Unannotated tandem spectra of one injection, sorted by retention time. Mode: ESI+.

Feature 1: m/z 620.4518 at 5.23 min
275.188 18
277.205 16
292.216 21
293.199 69
310.227 104
311.229 18
393.964 19
455.982 15
475.990 22
477.985 33
540.003 84
558.015 25
602.441 30
603.447 13
604.459 15
617.388 14
618.440 13
620.452 999

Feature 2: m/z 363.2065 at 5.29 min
81.042 70
95.059 117
307.252 999
347.210 48
363.206 104

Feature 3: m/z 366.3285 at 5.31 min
81.043 89
95.059 137
109.077 66
121.078 42
307.252 999
308.255 212
347.210 127
364.208 197
366.328 147

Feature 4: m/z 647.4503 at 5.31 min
317.199 70
335.210 999
336.213 197
351.243 57

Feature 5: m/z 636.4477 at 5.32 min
223.118 106
275.188 68
293.200 999
294.203 147
310.227 185
328.238 86
602.441 67
620.453 145
621.454 43

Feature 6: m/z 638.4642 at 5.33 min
184.115 46
223.117 112
275.188 80
293.200 999
294.203 193
310.227 217
311.230 40
328.239 88
602.442 60
620.452 141
621.456 61
638.465 67

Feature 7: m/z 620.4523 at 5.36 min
292.216 75
293.201 141
310.227 999
311.231 207
540.004 79
602.441 99
603.445 40
620.452 293

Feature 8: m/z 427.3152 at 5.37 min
105.045 600
133.078 739
145.080 987
159.097 660
171.098 613
173.077 777
185.113 680
191.089 693
197.116 742
199.130 691
227.126 708
237.148 631
238.157 613
239.164 816
267.162 617
285.172 613
381.308 999
409.304 654

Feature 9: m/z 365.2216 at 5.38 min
307.251 26
315.182 21
347.211 284
348.215 49
365.221 999

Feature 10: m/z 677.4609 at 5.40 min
335.210 120
365.222 999
366.225 198
367.232 49

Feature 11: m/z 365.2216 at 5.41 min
149.084 20
307.252 15
315.182 37
345.320 16
347.211 349
348.213 75
365.222 999

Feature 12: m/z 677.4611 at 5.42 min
184.055 498
293.201 192
335.209 205
336.213 51
347.212 74
351.240 40
365.222 999
366.225 181
367.238 189
674.447 46
675.456 49
675.505 93

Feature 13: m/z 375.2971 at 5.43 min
69.041 126
157.080 392
195.100 267
197.114 125
208.107 117
209.116 392
210.122 137
211.131 193
221.117 153
222.125 139
223.133 294
234.126 197
235.133 594
236.139 214
249.150 706
250.157 808
251.164 471
375.297 999

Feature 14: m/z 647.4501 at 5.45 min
317.198 89
335.210 999
336.213 192
647.450 292

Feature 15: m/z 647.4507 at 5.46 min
317.199 72
335.210 999
336.213 187
337.220 45
647.451 226

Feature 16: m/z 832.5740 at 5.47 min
184.055 999
185.059 64
772.533 62
790.543 106
791.549 41
832.575 118

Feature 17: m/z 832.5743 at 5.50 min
184.055 999
185.059 61
772.533 94
790.544 160
791.548 81
832.573 104

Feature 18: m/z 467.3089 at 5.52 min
109.078 8
184.055 14
294.304 54
295.305 13
312.314 14
447.280 9
449.300 24
450.302 11
464.331 12
465.293 196
467.309 999

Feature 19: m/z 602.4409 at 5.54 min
277.203 8
293.199 22
306.199 8
346.229 8
364.237 10
430.324 7
442.326 13
458.320 15
460.339 12
476.334 24
477.333 8
478.348 8
490.351 7
574.449 11
584.431 11
586.442 13
600.427 13
602.441 999

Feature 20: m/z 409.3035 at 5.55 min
127.010 591
131.063 897
143.063 606
145.080 842
157.081 721
171.096 557
183.099 713
185.114 799
195.099 779
197.116 909
209.116 561
211.130 527
223.133 785
235.134 687
237.149 709
363.297 544
391.291 856
409.302 999

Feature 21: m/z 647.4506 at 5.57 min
184.056 21
277.205 21
293.199 52
317.198 25
333.194 24
335.210 460
336.213 116
337.223 56
629.441 27
629.475 27
645.441 85
647.450 999

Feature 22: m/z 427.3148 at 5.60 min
119.061 481
121.078 454
133.079 570
145.079 999
147.096 703
157.080 410
159.096 616
173.077 907
175.093 398
191.089 560
197.113 407
227.128 480
239.164 455
267.161 605
381.307 495
391.294 761
409.305 675
427.314 677

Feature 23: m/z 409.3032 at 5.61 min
131.063 512
145.080 617
157.080 726
171.097 588
173.076 740
181.084 475
183.098 688
185.113 505
197.115 633
223.131 538
249.150 591
251.167 473
267.161 999
293.200 801
391.292 807
392.306 563
393.307 501
407.234 523

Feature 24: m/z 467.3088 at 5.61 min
95.059 83
109.078 59
137.075 47
140.049 39
149.109 40
161.115 47
184.054 109
186.057 52
277.205 133
295.215 90
408.301 143
409.311 38
446.322 175
447.324 87
464.334 300
465.298 215
465.336 156
467.308 999

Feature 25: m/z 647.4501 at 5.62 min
293.200 31
317.198 24
333.195 25
335.210 468
336.212 104
337.223 60
353.221 36
645.435 86
647.450 999

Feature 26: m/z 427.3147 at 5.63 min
95.060 594
105.045 524
133.079 662
145.080 915
157.081 624
159.096 553
173.077 999
191.088 839
197.115 537
201.110 535
227.128 617
267.160 559
381.309 659
409.303 758
410.316 636
411.320 753
425.300 732
427.318 595

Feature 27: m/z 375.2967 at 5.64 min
155.064 198
157.081 664
159.097 399
183.098 140
196.105 125
197.114 171
209.117 295
210.121 157
212.105 174
221.118 154
223.129 199
235.132 451
249.150 502
250.157 527
251.164 471
260.188 168
327.241 269
375.297 999

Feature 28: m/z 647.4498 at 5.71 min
335.210 999
336.213 197
337.223 54
645.434 54
647.450 431

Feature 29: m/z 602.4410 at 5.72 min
193.104 17
277.202 31
293.200 43
306.194 19
364.237 16
440.311 22
448.340 16
458.321 56
459.325 20
476.333 94
477.338 29
490.348 26
574.445 16
584.432 38
585.436 25
599.357 20
600.427 36
602.441 999

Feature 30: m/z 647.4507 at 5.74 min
232.140 46
335.210 999
336.213 187
337.225 191
645.435 158
647.451 468

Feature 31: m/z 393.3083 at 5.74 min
69.041 186
157.081 588
195.098 406
197.115 210
207.100 196
208.108 228
209.116 442
211.132 214
221.118 249
223.132 446
234.126 251
235.133 714
249.150 999
250.157 986
251.164 660
355.216 207
375.297 850
376.300 289

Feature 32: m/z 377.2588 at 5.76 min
107.062 154
149.111 152
157.081 999
159.096 398
195.099 175
197.114 206
221.118 185
223.131 162
234.128 144
235.131 276
236.143 248
249.148 403
250.156 479
251.165 220
252.171 179
362.224 152
375.298 662
377.259 829

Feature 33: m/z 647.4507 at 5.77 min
195.082 136
232.139 473
233.142 78
247.116 262
248.119 64
251.110 70
293.200 142
331.217 84
333.193 73
335.210 999
336.214 210
337.226 220
351.208 87
630.472 130
631.475 64
644.486 74
645.434 381
647.451 855

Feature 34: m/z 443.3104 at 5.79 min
83.058 430
107.060 527
109.077 412
119.062 409
133.080 483
135.094 443
145.078 415
147.095 526
149.111 999
159.096 549
189.073 438
191.089 598
255.161 512
267.159 561
283.157 451
315.221 914
381.304 482
425.302 455

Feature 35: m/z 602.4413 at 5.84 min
277.202 9
288.220 12
293.200 15
306.234 13
402.330 11
404.345 17
430.330 10
432.341 192
433.345 60
458.323 13
476.331 20
574.447 15
584.430 36
585.432 14
600.426 13
602.441 999

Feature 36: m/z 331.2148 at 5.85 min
82.049 56
93.044 80
106.046 63
109.077 68
121.078 80
123.056 49
131.064 49
133.077 62
145.078 50
147.095 54
159.094 66
161.043 48
172.096 53
173.072 56
177.071 146
186.109 64
251.082 50
331.215 999

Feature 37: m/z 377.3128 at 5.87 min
69.041 53
107.060 69
142.056 63
149.111 108
157.081 999
158.085 139
159.097 559
160.100 67
171.098 116
183.098 68
197.115 71
199.130 53
211.132 76
237.149 77
251.166 124
252.172 111
253.180 84
377.313 670

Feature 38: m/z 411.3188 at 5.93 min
131.064 677
157.080 999
165.107 674
183.099 620
185.113 567
195.100 615
197.115 801
209.116 669
223.132 686
237.150 645
267.161 630
269.177 602
277.203 567
295.215 805
363.296 898
391.293 688
393.308 842
409.303 790

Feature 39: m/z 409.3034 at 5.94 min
69.041 581
145.079 530
155.065 473
157.081 840
183.098 728
195.100 718
197.116 999
209.116 528
211.132 559
223.132 746
237.149 783
238.157 800
239.164 591
267.162 612
363.296 905
381.307 599
391.293 650
409.303 982

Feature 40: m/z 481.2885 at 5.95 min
355.216 475
356.220 105
481.288 999

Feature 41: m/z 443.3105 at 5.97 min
69.041 109
107.060 102
109.076 94
121.078 100
133.078 94
145.081 168
157.079 86
159.096 85
161.076 156
171.097 91
173.078 121
191.088 105
255.161 93
301.169 84
317.199 158
425.299 188
440.311 111
443.310 999

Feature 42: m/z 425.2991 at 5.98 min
81.042 747
100.013 827
105.045 649
107.061 731
120.058 999
131.063 673
133.079 638
145.080 720
154.101 764
157.081 721
159.097 628
161.076 682
171.098 738
172.113 981
182.062 668
212.185 621
379.256 990
425.300 946

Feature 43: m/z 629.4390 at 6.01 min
235.115 63
301.203 71
317.198 293
318.201 54
319.214 337
320.218 48
335.210 689
336.214 113
353.221 51
613.443 116
614.448 34
627.423 177
629.439 999

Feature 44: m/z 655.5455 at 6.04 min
69.041 53
81.042 61
157.081 121
185.114 60
223.133 52
235.132 56
246.156 93
249.150 136
250.158 259
251.165 366
252.168 78
269.178 122
293.200 82
305.215 53
375.297 999
376.300 293
393.309 729
394.312 217

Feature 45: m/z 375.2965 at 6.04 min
155.065 41
157.080 150
183.099 85
195.099 81
197.115 94
207.101 37
208.106 37
209.116 104
211.132 53
223.133 107
225.148 101
234.124 49
235.133 202
236.137 41
249.150 506
250.157 426
251.163 107
375.297 999

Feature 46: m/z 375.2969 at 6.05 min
69.041 53
157.081 200
183.098 78
195.100 95
197.116 78
207.099 49
209.115 141
211.132 64
221.116 48
223.133 135
225.148 111
234.125 68
235.134 244
236.137 49
249.150 552
250.157 479
251.163 135
375.296 999

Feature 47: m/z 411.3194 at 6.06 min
83.057 609
104.046 999
133.079 527
145.081 579
157.081 794
159.096 564
171.097 623
173.077 591
185.114 519
195.099 554
197.114 534
199.131 676
213.147 764
249.150 682
251.165 822
375.298 962
393.308 881
411.319 830

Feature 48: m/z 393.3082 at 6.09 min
157.080 291
183.098 94
195.099 175
197.115 110
208.107 98
209.115 232
211.131 126
221.117 89
223.133 209
225.148 90
234.125 110
235.133 322
236.137 92
249.150 710
250.157 565
251.164 311
375.296 999
376.299 316

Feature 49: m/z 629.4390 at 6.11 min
317.198 999
318.202 200
335.210 375
336.213 72
627.425 53
629.438 579

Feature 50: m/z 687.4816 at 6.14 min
184.054 33
224.151 11
277.203 16
293.200 51
297.123 11
317.198 12
319.216 10
335.210 77
336.212 22
373.231 11
391.240 47
392.244 12
668.492 12
671.500 23
672.509 11
684.453 32
685.467 257
687.482 999

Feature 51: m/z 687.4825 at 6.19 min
184.056 16
293.200 19
335.209 67
336.213 16
375.242 9
391.238 46
392.241 9
547.357 8
573.376 9
587.389 8
684.454 10
685.467 169
687.482 999

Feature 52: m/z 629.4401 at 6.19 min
228.144 35
293.199 51
294.203 16
317.198 236
318.202 49
319.212 31
321.230 13
333.193 10
335.210 139
336.214 29
351.206 15
353.219 12
489.314 12
611.430 19
611.459 17
613.444 30
627.421 64
629.439 999

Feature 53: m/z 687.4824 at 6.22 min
293.199 11
335.210 51
336.214 11
391.238 34
392.241 9
547.358 11
573.374 8
685.467 195
687.482 999

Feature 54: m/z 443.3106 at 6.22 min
81.042 872
83.058 411
105.045 556
107.061 632
119.062 475
133.079 540
145.079 550
147.096 455
149.112 665
159.060 399
161.077 619
173.076 579
187.058 395
215.127 473
327.222 610
339.219 484
425.300 549
443.311 999

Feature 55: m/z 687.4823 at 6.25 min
317.200 42
335.210 73
391.237 57
685.466 999
687.481 721

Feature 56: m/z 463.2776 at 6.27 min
355.216 385
356.219 104
463.277 999

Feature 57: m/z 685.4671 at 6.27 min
184.055 8
228.143 9
293.200 33
294.204 9
317.198 37
318.200 6
333.196 6
334.228 7
335.211 35
373.228 23
382.250 10
391.239 30
392.241 8
545.344 6
571.364 7
585.375 13
683.447 10
685.466 999

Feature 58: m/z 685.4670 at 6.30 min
249.133 8
293.200 13
317.199 33
318.203 7
333.194 11
335.210 29
353.220 12
373.227 24
389.221 7
391.239 26
392.243 7
545.342 15
546.346 6
559.360 6
571.361 7
585.377 9
683.451 8
685.467 999

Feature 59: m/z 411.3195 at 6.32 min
145.080 59
173.077 999
174.081 127
175.093 230
187.094 44
191.089 931
192.092 120
213.111 65
215.127 67
393.308 172
394.311 56
411.320 87

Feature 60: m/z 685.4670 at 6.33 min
184.055 7
277.203 10
293.200 18
317.198 47
318.200 9
333.194 11
335.210 26
337.264 17
353.221 17
373.227 24
391.238 28
392.241 7
409.248 11
545.346 10
571.360 7
585.374 12
683.453 55
685.467 999

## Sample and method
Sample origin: Ramariopsis kunzei
Instrument: impact HD
Extract: methanol
Material: mushroom fruiting body tissue
Setting: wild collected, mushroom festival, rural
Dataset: Mount Pisgah Mushrooms 2019 Samples
Accession: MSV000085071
